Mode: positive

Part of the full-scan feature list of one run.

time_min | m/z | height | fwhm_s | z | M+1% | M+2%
5.60 | 581.164 | 1.9e1 | 4 | - | - | -
5.62 | 741.179 | 2.6e1 | 4 | - | - | -
5.63 | 661.155 | 3.1e1 | 3 | - | - | -
5.63 | 468.204 | 1.9e1 | 5 | - | - | -
5.63 | 787.224 | 1.8e1 | 6 | - | - | -
5.64 | 660.143 | 7.8e1 | 4 | - | - | -
5.64 | 720.166 | 7.6e1 | 3 | - | - | -
5.64 | 890.499 | 1.8e1 | 9 | - | - | -
5.64 | 867.215 | 1.6e1 | 3 | - | - | -
5.65 | 110.022 | 1.8e1 | 5 | - | - | -
5.66 | 102.020 | 1.5e1 | 5 | - | - | -
5.67 | 113.966 | 5.3e1 | 3 | - | - | -
5.67 | 128.955 | 5.3e1 | 31 | - | - | -
5.67 | 110.024 | 1.6e1 | 9 | - | - | -
5.67 | 767.238 | 1.5e1 | 3 | - | - | -
5.67 | 551.115 | 3.0e1 | 4 | - | - | -
5.70 | 141.964 | 4.0e1 | 20 | - | - | -
5.70 | 741.146 | 3.2e1 | 4 | - | - | -
5.71 | 186.954 | 2.7e1 | 9 | - | - | -
5.72 | 493.105 | 6.0e1 | 6 | - | - | -
5.72 | 712.152 | 1.8e1 | 3 | - | - | -
5.73 | 111.021 | 3.9e1 | 11 | - | - | -
5.74 | 111.024 | 3.8e1 | 4 | - | - | -
5.74 | 680.145 | 1.7e1 | 2 | - | - | -
5.77 | 331.067 | 7.4e1 | 7 | - | - | -
5.79 | 158.004 | 3.4e1 | 20 | - | - | -
5.79 | 115.968 | 1.7e1 | 7 | - | - | -
5.81 | 271.182 | 2.6e1 | 5 | - | - | -
5.84 | 468.207 | 7.3e1 | 4 | - | - | -
5.84 | 759.156 | 5.7e1 | 3 | - | - | -
5.84 | 219.097 | 4.2e1 | 3 | - | - | -
5.85 | 112.020 | 2.5e1 | 6 | - | - | -
5.87 | 1504.596 | 1.9e1 | 5 | - | - | -
5.88 | 1209.665 | 3.7e1 | 5 | - | - | -
5.89 | 1571.804 | 2.9e1 | 5 | - | - | -
5.89 | 1053.614 | 1.5e1 | 5 | - | - | -
5.89 | 775.150 | 4.9e1 | 4 | - | - | -
5.90 | 121.029 | 3.1e1 | 4 | - | - | -
5.91 | 233.985 | 2.3e1 | 4 | - | - | -
5.91 | 461.192 | 1.6e1 | 5 | - | - | -
5.92 | 515.213 | 4.9e1 | 4 | - | - | -
5.92 | 771.159 | 2.0e1 | 4 | - | - | -
5.92 | 130.010 | 1.9e1 | 4 | - | - | -
5.92 | 110.021 | 1.7e1 | 12 | - | - | -
5.93 | 115.972 | 1.7e1 | 11 | - | - | -
5.94 | 717.160 | 2.4e1 | 4 | - | - | -
5.95 | 158.000 | 3.0e1 | 7 | - | - | -
5.95 | 110.025 | 1.6e1 | 4 | - | - | -
5.96 | 367.087 | 4.6e1 | 5 | - | - | -
5.97 | 687.145 | 4.5e1 | 3 | - | - | -
5.97 | 1484.174 | 1.8e1 | 7 | - | - | -
5.98 | 186.953 | 3.8e1 | 5 | - | - | -
5.98 | 1123.465 | 1.7e1 | 6 | - | - | -
5.99 | 745.121 | 2.6e1 | 5 | - | - | -
6.00 | 158.006 | 3.6e1 | 10 | - | - | -
6.01 | 422.200 | 3.0e1 | 3 | - | - | -
6.03 | 141.966 | 3.2e1 | 4 | - | - | -
6.03 | 111.988 | 2.2e1 | 14 | - | - | -
6.05 | 469.086 | 6.5e1 | 4 | - | - | -
6.05 | 631.116 | 5.2e1 | 4 | - | - | -
6.05 | 599.094 | 2.5e1 | 4 | - | - | -
6.06 | 353.072 | 5.5e1 | 6 | - | - | -
6.10 | 761.131 | 4.7e1 | 7 | - | - | -
6.11 | 331.072 | 4.6e1 | 8 | - | - | -
6.11 | 158.001 | 2.8e1 | 3 | - | - | -
6.12 | 671.146 | 5.2e1 | 5 | 1 | 45 | -
6.12 | 630.097 | 2.0e1 | 3 | - | - | -
6.12 | 207.059 | 1.5e1 | 7 | - | - | -
6.13 | 112.019 | 2.8e1 | 16 | - | - | -
6.15 | 715.129 | 1.8e1 | 3 | - | - | -
6.16 | 130.013 | 1.7e1 | 16 | - | - | -
6.16 | 817.162 | 2.1e1 | 4 | - | - | -
6.19 | 158.005 | 3.2e1 | 16 | - | - | -
6.19 | 112.024 | 2.2e1 | 5 | - | - | -
6.20 | 128.956 | 5.4e1 | 16 | - | - | -
6.20 | 186.957 | 3.7e1 | 8 | - | - | -
6.21 | 478.124 | 1.8e1 | 4 | - | - | -
6.22 | 659.172 | 3.2e1 | 5 | - | - | -
6.22 | 823.269 | 1.9e1 | 5 | - | - | -
6.22 | 110.023 | 1.9e1 | 18 | - | - | -
6.22 | 169.982 | 1.9e1 | 8 | - | - | -
6.22 | 102.018 | 1.6e1 | 20 | - | - | -
6.24 | 558.134 | 1.9e1 | 7 | - | - | -
6.24 | 100.511 | 1.5e1 | 6 | - | - | -
6.25 | 111.023 | 6.6e1 | 45 | - | - | -
6.26 | 130.010 | 2.2e1 | 6 | - | - | -
6.27 | 509.114 | 3.7e1 | 3 | - | - | -
6.28 | 110.019 | 1.6e1 | 6 | - | - | -
6.29 | 113.968 | 6.2e1 | 46 | - | - | -
6.29 | 331.071 | 3.7e1 | 4 | - | - | -
6.29 | 510.119 | 2.1e1 | 4 | - | - | -
6.30 | 408.236 | 1.7e1 | 4 | - | - | -
6.30 | 711.133 | 1.7e1 | 4 | - | - | -
6.31 | 399.177 | 8.5e1 | 5 | - | - | -
6.31 | 161.131 | 4.3e1 | 5 | - | - | -
6.33 | 179.142 | 8.3e1 | 3 | - | - | -
6.33 | 197.152 | 3.6e1 | 4 | - | - | -
6.33 | 422.252 | 2.7e1 | 4 | - | - | -
6.33 | 415.148 | 2.2e1 | 3 | - | - | -
6.33 | 612.118 | 1.6e1 | 4 | - | - | -
6.33 | 847.167 | 2.2e1 | 4 | - | - | -
6.35 | 669.137 | 7.8e1 | 3 | - | - | -
6.35 | 895.189 | 2.4e1 | 4 | - | - | -
6.36 | 442.238 | 2.9e1 | 3 | - | - | -
6.36 | 670.129 | 2.5e1 | 5 | - | - | -
6.36 | 115.967 | 1.8e1 | 9 | - | - | -
6.37 | 128.952 | 4.9e1 | 4 | - | - | -
6.39 | 778.172 | 6.3e1 | 4 | - | - | -
6.39 | 874.092 | 5.2e1 | 6 | - | - | -
6.39 | 817.125 | 4.4e1 | 5 | - | - | -
6.39 | 141.962 | 3.7e1 | 5 | - | - | -
6.39 | 825.243 | 3.7e1 | 6 | - | - | -
6.39 | 417.062 | 2.4e1 | 4 | - | - | -
6.40 | 1579.312 | 7.2e1 | 4 | 1 | 79 | -
6.40 | 810.213 | 6.1e1 | 6 | - | - | -
6.40 | 764.192 | 5.4e1 | 4 | - | - | -
6.40 | 177.050 | 4.3e1 | 5 | - | - | -
6.40 | 115.972 | 1.7e1 | 6 | - | - | -
6.40 | 272.095 | 1.5e1 | 4 | - | - | -
6.41 | 556.117 | 5.8e1 | 3 | - | - | -
6.41 | 832.090 | 3.1e1 | 4 | - | - | -
6.41 | 807.134 | 3.1e1 | 4 | - | - | -
6.42 | 177.054 | 4.2e1 | 5 | - | - | -
6.42 | 547.252 | 3.7e1 | 4 | - | - | -
6.42 | 743.151 | 2.8e1 | 3 | - | - | -
6.42 | 281.218 | 2.6e1 | 3 | - | - | -
6.42 | 879.092 | 1.8e1 | 6 | - | - | -
6.43 | 195.137 | 2.0e1 | 3 | - | - | -
6.44 | 128.957 | 4.8e1 | 6 | - | - | -
6.44 | 158.003 | 3.6e1 | 12 | - | - | -
6.44 | 141.965 | 3.6e1 | 8 | - | - | -
6.45 | 729.150 | 5.7e1 | 5 | - | - | -
6.48 | 419.077 | 7.2e1 | 5 | 1 | 25 | -
6.48 | 730.159 | 2.5e1 | 3 | - | - | -
6.49 | 166.085 | 3.2e1 | 4 | - | - | -
6.52 | 111.987 | 2.5e1 | 7 | - | - | -
6.53 | 110.020 | 1.5e1 | 7 | - | - | -
6.55 | 128.953 | 5.0e1 | 3 | - | - | -
6.55 | 113.966 | 6.2e1 | 5 | 1 | 15 | -
6.55 | 171.989 | 1.6e1 | 6 | - | - | -
6.57 | 141.960 | 5.0e1 | 6 | - | - | -
6.60 | 128.956 | 5.9e1 | 7 | - | - | -
6.60 | 113.969 | 6.9e1 | 6 | - | - | -
6.60 | 513.263 | 1.7e1 | 5 | - | - | -
6.61 | 549.265 | 4.8e1 | 8 | - | - | -
6.61 | 111.988 | 2.4e1 | 9 | - | - | -
6.62 | 111.023 | 6.0e1 | 10 | - | - | -
6.63 | 301.236 | 1.8e1 | 8 | - | - | -
6.63 | 100.514 | 1.5e1 | 5 | - | - | -
6.67 | 128.953 | 5.4e1 | 17 | - | - | -
6.67 | 139.987 | 1.7e1 | 3 | - | - | -
6.67 | 171.991 | 1.6e1 | 6 | - | - | -
6.68 | 186.960 | 3.8e1 | 8 | - | - | -
6.69 | 102.016 | 1.7e1 | 4 | - | - | -
6.70 | 110.022 | 2.3e1 | 17 | - | - | -
6.71 | 158.003 | 3.9e1 | 13 | - | - | -
6.71 | 169.980 | 1.6e1 | 5 | - | - | -
6.74 | 186.955 | 4.2e1 | 15 | - | - | -
6.75 | 141.963 | 3.7e1 | 13 | - | - | -
6.75 | 115.969 | 1.6e1 | 13 | - | - | -
6.78 | 112.963 | 1.8e1 | 6 | - | - | -
6.79 | 114.975 | 1.5e1 | 4 | - | - | -
6.85 | 154.987 | 1.7e1 | 15 | - | - | -
6.87 | 130.970 | 6.7e1 | 70 | - | - | -
6.88 | 102.017 | 1.9e1 | 8 | - | - | -
6.88 | 112.964 | 1.6e1 | 3 | - | - | -
6.88 | 111.988 | 1.9e1 | 6 | - | - | -
6.89 | 112.019 | 3.2e1 | 33 | - | - | -
6.89 | 100.513 | 1.6e1 | 10 | - | - | -
6.91 | 812.251 | 1.5e1 | 5 | - | - | -
6.93 | 115.971 | 1.8e1 | 6 | - | - | -
6.95 | 100.515 | 1.6e1 | 11 | - | - | -
6.96 | 110.021 | 2.7e1 | 12 | - | - | -
6.98 | 169.978 | 1.6e1 | 9 | - | - | -
6.99 | 128.955 | 4.7e1 | 21 | - | - | -
6.99 | 557.126 | 5.3e1 | 7 | - | - | -
6.99 | 130.014 | 1.8e1 | 8 | - | - | -
7.02 | 497.112 | 7.7e1 | 7 | 1 | 28 | -
7.02 | 128.956 | 4.8e1 | 6 | - | - | -
7.02 | 141.963 | 4.3e1 | 16 | - | - | -
7.02 | 158.004 | 3.5e1 | 10 | - | - | -
7.02 | 145.940 | 1.5e1 | 3 | - | - | -
7.04 | 877.184 | 1.6e1 | 3 | - | - | -
7.07 | 601.272 | 2.6e1 | 4 | - | - | -
7.08 | 714.008 | 3.6e1 | 5 | 1 | 47 | -
7.09 | 549.098 | 2.3e1 | 4 | - | - | -
7.09 | 130.008 | 1.8e1 | 2 | - | - | -
7.14 | 213.145 | 5.3e1 | 6 | - | - | -
7.14 | 908.228 | 2.5e1 | 4 | - | - | -
7.15 | 367.166 | 6.1e1 | 5 | - | - | -
7.15 | 365.118 | 5.5e1 | 7 | - | - | -
7.15 | 177.125 | 5.3e1 | 5 | - | - | -
7.15 | 301.066 | 3.8e1 | 6 | - | - | -
7.15 | 374.270 | 5.0e1 | 5 | - | - | -
7.15 | 107.091 | 1.9e1 | 6 | - | - | -
7.15 | 265.211 | 1.8e1 | 5 | - | - | -
7.16 | 307.078 | 5.0e1 | 5 | - | - | -
7.16 | 235.164 | 4.6e1 | 5 | - | - | -
7.16 | 196.134 | 3.3e1 | 5 | - | - | -
7.16 | 135.122 | 2.9e1 | 3 | - | - | -
7.16 | 487.314 | 2.8e1 | 5 | - | - | -
7.16 | 384.141 | 2.6e1 | 5 | - | - | -
7.17 | 267.060 | 3.9e1 | 8 | - | - | -
7.17 | 387.126 | 3.8e1 | 4 | - | - | -
7.17 | 603.381 | 2.9e1 | 6 | - | - | -
7.17 | 1091.402 | 2.2e1 | 4 | - | - | -
7.17 | 111.987 | 1.8e1 | 6 | - | - | -
7.17 | 163.040 | 1.5e1 | 4 | - | - | -
7.18 | 715.327 | 8.0e1 | 6 | - | - | -
7.18 | 679.390 | 7.9e1 | 6 | 1 | 54 | -
7.18 | 505.322 | 6.6e1 | 5 | - | - | -
7.18 | 346.241 | 4.8e1 | 6 | - | - | -
7.18 | 159.121 | 3.8e1 | 3 | - | - | -
7.18 | 692.298 | 2.6e1 | 5 | - | - | -
7.18 | 1094.417 | 2.0e1 | 2 | - | - | -
7.18 | 424.118 | 1.6e1 | 4 | - | - | -
7.18 | 362.125 | 1.5e1 | 7 | - | - | -
7.19 | 257.181 | 6.1e1 | 5 | - | - | -
7.19 | 360.255 | 5.4e1 | 4 | - | - | -
7.20 | 557.126 | 6.1e1 | 3 | - | - | -
7.21 | 661.230 | 3.3e1 | 7 | - | - | -
7.22 | 497.110 | 7.2e1 | 4 | - | - | -
7.22 | 171.993 | 1.8e1 | 8 | - | - | -
7.25 | 169.980 | 2.1e1 | 3 | - | - | -
7.26 | 186.957 | 4.4e1 | 15 | - | - | -
7.30 | 158.004 | 3.3e1 | 9 | - | - | -
7.30 | 115.969 | 2.0e1 | 14 | - | - | -
7.31 | 111.989 | 1.8e1 | 6 | - | - | -
7.33 | 110.023 | 2.1e1 | 13 | - | - | -
7.34 | 112.963 | 1.6e1 | 5 | - | - | -
7.36 | 171.996 | 1.7e1 | 3 | - | - | -
7.36 | 100.512 | 1.6e1 | 20 | - | - | -
7.37 | 128.956 | 5.2e1 | 9 | - | - | -
7.37 | 112.018 | 3.0e1 | 6 | - | - | -
7.38 | 226.175 | 3.0e1 | 3 | - | - | -
7.39 | 158.005 | 3.5e1 | 12 | - | - | -
7.41 | 130.971 | 6.3e1 | 28 | - | - | -
7.42 | 111.982 | 2.1e1 | 5 | - | - | -
7.44 | 473.097 | 1.8e1 | 5 | - | - | -
7.45 | 130.009 | 1.8e1 | 4 | - | - | -
7.47 | 139.987 | 1.6e1 | 4 | - | - | -
7.48 | 323.073 | 2.9e1 | 6 | - | - | -
7.48 | 154.990 | 2.2e1 | 11 | - | - | -
7.48 | 130.015 | 1.5e1 | 5 | - | - | -
7.49 | 110.022 | 2.3e1 | 8 | - | - | -
7.50 | 128.953 | 4.9e1 | 4 | - | - | -
7.50 | 171.992 | 1.6e1 | 4 | - | - | -
7.51 | 186.953 | 3.3e1 | 5 | - | - | -
7.52 | 147.119 | 5.4e1 | 8 | - | - | -
7.52 | 323.067 | 4.8e1 | 6 | - | - | -
7.53 | 111.985 | 1.8e1 | 5 | - | - | -
7.54 | 165.127 | 8.0e1 | 7 | - | - | -
7.55 | 612.250 | 8.3e1 | 4 | - | - | -
7.55 | 613.255 | 6.2e1 | 4 | 1 | 26 | -
7.55 | 615.264 | 2.6e1 | 4 | - | - | -
7.55 | 617.252 | 2.0e1 | 3 | - | - | -
7.57 | 278.210 | 7.6e1 | 6 | - | - | -
7.57 | 426.150 | 2.6e1 | 4 | - | - | -
7.57 | 525.105 | 1.7e1 | 4 | - | - | -
7.57 | 130.008 | 1.5e1 | 5 | - | - | -
7.58 | 159.117 | 6.7e1 | 7 | - | - | -
7.58 | 301.243 | 4.4e1 | 5 | - | - | -
7.58 | 696.330 | 2.0e1 | 3 | - | - | -
7.59 | 177.127 | 6.7e1 | 5 | - | - | -
7.59 | 369.183 | 3.9e1 | 9 | - | - | -
7.59 | 330.253 | 1.7e1 | 6 | - | - | -
7.59 | 589.398 | 1.6e1 | 3 | - | - | -
7.59 | 376.284 | 5.2e1 | 8 | - | - | -
7.59 | 508.339 | 2.9e1 | 4 | - | - | -
7.59 | 401.182 | 2.2e1 | 3 | - | - | -
7.60 | 507.341 | 8.4e1 | 5 | - | - | -
7.60 | 362.273 | 4.8e1 | 6 | - | - | -
7.60 | 348.256 | 3.9e1 | 4 | 1 | 36 | -
7.60 | 710.344 | 2.9e1 | 7 | 1 | 45 | -
7.60 | 607.415 | 2.4e1 | 3 | - | - | -
7.60 | 1044.575 | 1.6e1 | 4 | - | - | -
7.61 | 426.160 | 3.6e1 | 6 | - | - | -
7.61 | 596.257 | 2.4e1 | 5 | - | - | -
7.61 | 384.151 | 2.1e1 | 4 | - | - | -
7.62 | 177.124 | 7.2e1 | 2 | - | - | -
7.62 | 481.286 | 6.0e1 | 4 | - | - | -
7.62 | 267.061 | 4.4e1 | 5 | - | - | -
7.62 | 713.365 | 3.9e1 | 5 | - | - | -
7.62 | 259.199 | 2.5e1 | 5 | - | - | -
7.62 | 699.384 | 2.4e1 | 5 | - | - | -
7.62 | 851.468 | 2.3e1 | 6 | 1 | 61 | -
7.63 | 489.324 | 4.4e1 | 6 | - | - | -
7.63 | 167.147 | 3.6e1 | 4 | - | - | -
7.63 | 882.413 | 2.7e1 | 6 | - | - | -
7.63 | 151.113 | 2.5e1 | 7 | - | - | -
7.64 | 569.321 | 6.2e1 | 4 | - | - | -
7.64 | 167.141 | 2.8e1 | 8 | - | - | -
7.64 | 107.090 | 2.2e1 | 11 | - | - | -
7.64 | 600.275 | 6.5e1 | 4 | - | - | -
7.65 | 601.283 | 6.9e1 | 4 | 1 | 38 | -
7.65 | 135.119 | 4.4e1 | 13 | - | - | -
7.66 | 268.071 | 3.0e1 | 8 | - | - | -
7.68 | 162.136 | 8.4e1 | 6 | - | - | -
7.68 | 215.163 | 2.3e1 | 4 | - | - | -
7.68 | 308.130 | 1.8e1 | 4 | - | - | -
7.69 | 753.285 | 1.6e1 | 4 | - | - | -
7.70 | 273.073 | 4.4e1 | 6 | - | - | -
7.70 | 452.197 | 3.6e1 | 6 | - | - | -
7.70 | 105.075 | 3.3e1 | 8 | - | - | -
7.70 | 109.102 | 1.6e1 | 5 | - | - | -
7.70 | 237.139 | 6.1e1 | 6 | - | - | -
7.70 | 133.105 | 4.7e1 | 13 | - | - | -
7.71 | 487.207 | 5.5e1 | 4 | - | - | -
7.72 | 119.089 | 5.8e1 | 7 | - | - | -
7.72 | 137.133 | 5.2e1 | 7 | - | - | -
7.72 | 121.105 | 3.3e1 | 8 | - | - | -
7.73 | 123.086 | 1.5e1 | 3 | - | - | -
7.78 | 115.968 | 1.5e1 | 6 | - | - | -
7.79 | 100.516 | 1.5e1 | 3 | - | - | -
7.82 | 171.992 | 1.6e1 | 7 | - | - | -
7.84 | 186.956 | 4.4e1 | 17 | - | - | -
7.85 | 141.964 | 3.7e1 | 12 | - | - | -
7.86 | 102.018 | 1.6e1 | 6 | - | - | -
7.87 | 158.004 | 3.3e1 | 16 | - | - | -
7.91 | 111.986 | 2.8e1 | 6 | - | - | -
7.91 | 684.220 | 1.9e1 | 8 | - | - | -
7.91 | 143.960 | 1.4e1 | 7 | - | - | -
7.92 | 249.055 | 1.8e1 | 3 | - | - | -
7.92 | 273.222 | 1.4e1 | 4 | - | - | -
7.92 | 680.212 | 2.8e1 | 10 | - | - | -
7.92 | 566.265 | 2.0e1 | 3 | - | - | -
7.92 | 171.990 | 1.8e1 | 5 | - | - | -
7.93 | 679.211 | 3.2e1 | 5 | - | - | -
7.93 | 524.222 | 2.1e1 | 4 | - | - | -
7.94 | 257.221 | 7.5e1 | 4 | - | - | -
7.95 | 283.235 | 6.2e1 | 9 | - | - | -
7.95 | 602.315 | 5.0e1 | 3 | - | - | -
7.95 | 141.959 | 3.6e1 | 3 | - | - | -
7.96 | 299.228 | 3.5e1 | 9 | - | - | -
7.97 | 636.200 | 3.3e1 | 4 | - | - | -
7.97 | 620.195 | 1.8e1 | 5 | - | - | -
7.97 | 111.991 | 2.5e1 | 4 | - | - | -
7.97 | 506.250 | 1.5e1 | 7 | - | - | -
7.98 | 547.255 | 4.1e1 | 9 | - | - | -
7.98 | 532.266 | 3.4e1 | 10 | - | - | -
7.98 | 487.254 | 2.6e1 | 7 | - | - | -
7.99 | 583.263 | 1.6e1 | 4 | - | - | -
8.00 | 112.020 | 3.8e1 | 21 | - | - | -
8.01 | 636.174 | 2.7e1 | 5 | - | - | -
8.03 | 130.969 | 5.5e1 | 8 | - | - | -
8.03 | 115.969 | 1.8e1 | 12 | - | - | -
8.05 | 111.983 | 2.4e1 | 2 | - | - | -
8.06 | 186.956 | 3.8e1 | 8 | - | - | -
8.06 | 110.022 | 2.5e1 | 36 | - | - | -
8.06 | 154.989 | 1.8e1 | 4 | - | - | -
8.07 | 128.953 | 5.2e1 | 14 | - | - | -
8.08 | 139.991 | 1.5e1 | 10 | - | - | -
8.10 | 602.307 | 1.8e1 | 5 | - | - | -
8.11 | 111.992 | 1.9e1 | 4 | - | - | -
8.12 | 158.004 | 3.8e1 | 15 | - | - | -
8.13 | 149.023 | 2.0e1 | 8 | - | - | -
8.13 | 130.011 | 2.2e1 | 11 | - | - | -
8.18 | 154.994 | 2.0e1 | 8 | - | - | -
8.19 | 128.957 | 4.9e1 | 9 | - | - | -
8.19 | 100.513 | 1.8e1 | 15 | - | - | -
8.20 | 115.971 | 2.0e1 | 12 | - | - | -
8.21 | 169.980 | 2.0e1 | 14 | - | - | -
8.21 | 111.986 | 2.0e1 | 6 | - | - | -
8.22 | 228.196 | 3.6e1 | 4 | - | - | -
8.22 | 158.007 | 2.7e1 | 4 | - | - | -
8.25 | 112.021 | 4.1e1 | 29 | - | - | -
8.28 | 158.003 | 3.7e1 | 19 | - | - | -
8.29 | 250.171 | 2.2e1 | 3 | - | - | -
8.30 | 228.193 | 7.1e1 | 9 | - | - | -
8.30 | 141.961 | 4.7e1 | 10 | - | - | -
8.30 | 130.018 | 1.6e1 | 4 | - | - | -
8.33 | 143.961 | 1.9e1 | 6 | - | - | -
8.34 | 102.020 | 2.1e1 | 18 | - | - | -
8.35 | 186.959 | 4.1e1 | 9 | - | - | -
8.35 | 115.970 | 1.8e1 | 3 | - | - | -
8.38 | 139.991 | 2.1e1 | 11 | - | - | -
8.39 | 113.969 | 6.1e1 | 79 | - | - | -
8.41 | 130.970 | 6.3e1 | 59 | - | - | -
8.41 | 128.954 | 4.9e1 | 20 | - | - | -
8.43 | 111.526 | 1.6e1 | 7 | - | - | -
8.43 | 100.517 | 1.6e1 | 11 | - | - | -
8.46 | 130.012 | 1.8e1 | 10 | - | - | -
8.51 | 169.978 | 1.6e1 | 3 | - | - | -
8.52 | 100.513 | 1.8e1 | 7 | - | - | -
8.54 | 186.958 | 4.2e1 | 3 | - | - | -
8.54 | 115.969 | 2.0e1 | 8 | - | - | -
8.55 | 112.019 | 4.0e1 | 11 | - | - | -
8.56 | 265.098 | 2.5e1 | 7 | - | - | -
8.57 | 154.986 | 1.8e1 | 6 | - | - | -
8.59 | 102.021 | 2.0e1 | 13 | - | - | -
8.59 | 182.974 | 1.6e1 | 8 | - | - | -
8.60 | 387.169 | 1.8e1 | 4 | - | - | -
8.62 | 111.984 | 2.0e1 | 6 | - | - | -
8.63 | 141.962 | 3.7e1 | 19 | - | - | -
8.63 | 141.966 | 3.9e1 | 4 | - | - | -
8.65 | 186.960 | 4.2e1 | 7 | - | - | -
8.65 | 100.512 | 2.0e1 | 5 | - | - | -
8.67 | 265.095 | 2.9e1 | 5 | - | - | -
8.70 | 154.985 | 2.1e1 | 4 | - | - | -
8.72 | 110.022 | 2.8e1 | 31 | - | - | -
